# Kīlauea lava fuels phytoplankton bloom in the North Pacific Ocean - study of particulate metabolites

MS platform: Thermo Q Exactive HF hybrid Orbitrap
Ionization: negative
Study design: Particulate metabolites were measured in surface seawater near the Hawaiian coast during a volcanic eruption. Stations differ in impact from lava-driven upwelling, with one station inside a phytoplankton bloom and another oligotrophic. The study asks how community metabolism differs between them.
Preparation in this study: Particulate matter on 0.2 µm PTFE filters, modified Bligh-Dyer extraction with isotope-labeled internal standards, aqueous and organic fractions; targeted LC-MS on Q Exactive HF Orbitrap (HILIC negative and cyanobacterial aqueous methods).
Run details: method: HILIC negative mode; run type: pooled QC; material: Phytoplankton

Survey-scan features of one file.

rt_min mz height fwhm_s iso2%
16.34 96.9590 2.4e8 4 -
16.34 98.9548 1.0e7 4 -
16.34 116.9275 6.2e6 58 -
16.34 136.9391 6.1e6 4 -
16.34 216.8967 3.5e6 4 -
16.34 134.8937 2.3e6 4 -
16.34 97.9583 2.0e6 4 -
16.34 79.9562 1.9e6 6 -
16.34 98.9632 1.9e6 4 -
16.34 152.9168 1.7e6 4 -
16.34 138.9369 8.0e5 4 -
16.34 164.9344 6.4e5 4 -
16.34 249.9768 5.2e5 213 -
16.34 99.9247 4.5e5 64 -
16.34 118.9410 3.8e5 6 -
16.44 106.0400 7.1e5 11 -
16.48 114.9352 3.8e5 83 -
16.53 61.1147 4.1e5 12 -
16.56 194.9055 1.0e6 60 -
16.56 117.9277 6.5e5 55 -
16.56 216.8967 3.6e5 5 -
16.62 60.9831 6.0e5 19 -
16.68 61.1146 4.1e5 9 -
16.76 106.0400 1.1e6 4 -
16.82 132.9834 1.4e6 61 -
16.82 135.9442 7.1e5 70 -
16.84 106.0399 1.4e6 4 -
16.84 107.0352 7.0e5 6 -
16.84 83.0239 4.5e5 15 -
16.84 109.0396 4.1e5 5 -
16.85 60.9826 5.1e5 14 -
16.91 346.8722 4.1e5 28 -
17.01 61.1146 3.9e5 5 -
17.01 60.8694 3.8e5 7 -
17.08 123.9011 8.0e5 21 -
17.12 132.9833 1.2e6 5 -
17.13 106.0400 6.4e5 6 -
17.18 75.9934 9.0e5 282 -
17.24 114.9352 3.8e5 52 -
17.27 106.0400 8.3e5 4 -
17.27 107.0352 3.9e5 5 -
17.35 94.9795 1.7e6 32 -
17.36 194.9055 1.2e6 15 -
17.38 116.9275 8.2e6 16 -
17.38 114.9330 4.1e5 14 -
17.39 117.9276 9.3e5 16 -
17.39 60.9830 5.8e5 40 -
17.39 99.9247 5.0e5 17 -
17.39 134.8937 4.8e5 13 -
17.39 61.1146 4.0e5 9 -
17.39 60.8695 3.7e5 9 -
17.50 60.9832 5.9e5 12 -
17.58 106.0400 8.8e5 6 -
17.58 107.0352 3.8e5 10 -
17.65 132.9834 1.4e6 33 -
17.70 112.9362 4.7e5 11 -
17.73 106.0400 1.3e6 6 -
17.73 107.0352 6.5e5 4 -
17.73 61.0012 5.5e5 5 -
17.73 132.0557 3.7e5 9 -
17.75 132.9833 1.3e6 4 -
17.75 60.9831 5.4e5 10 -
17.92 132.9834 1.4e6 19 -
17.98 60.8694 4.0e5 11 -
18.07 106.0400 5.7e5 4 -
18.09 61.1147 4.4e5 16 -
18.12 76.9902 1.1e6 312 -
18.18 60.8694 3.9e5 11 -
18.22 61.0006 6.5e5 15 -
18.26 60.9830 6.2e5 20 -
18.29 60.8697 3.9e5 5 -
18.38 107.0352 3.9e5 5 -
18.47 134.9809 5.0e5 351 -
18.53 60.9828 5.0e5 10 -
18.55 132.9834 1.4e6 30 -
18.55 60.8695 4.4e5 7 -
18.55 61.1147 4.4e5 27 -
18.56 116.9275 1.2e6 44 -
18.63 106.0400 1.1e6 4 -
18.64 132.9834 1.5e6 29 -
18.67 133.9842 4.5e5 250 -
18.72 106.0400 1.3e6 6 -
18.72 96.9590 1.1e6 5 -
18.72 109.0397 4.7e5 6 -
18.78 107.0352 6.3e5 9 -
18.86 114.9352 3.6e5 34 -
18.93 238.8918 8.4e5 12 -
18.96 60.9833 6.2e5 15 -
19.00 61.1147 3.8e5 17 -
19.01 60.8694 3.9e5 16 -
19.13 96.9590 8.6e5 7 -
19.18 61.1147 4.2e5 16 -
19.20 107.0352 5.0e5 6 -
19.20 83.0239 4.2e5 7 -
19.26 60.9830 5.8e5 12 -
19.33 107.0352 3.8e5 4 -
19.35 60.8694 3.8e5 14 -
19.37 96.9590 2.9e6 4 -
19.37 116.9275 1.3e6 32 -
19.38 60.9831 6.3e5 7 -
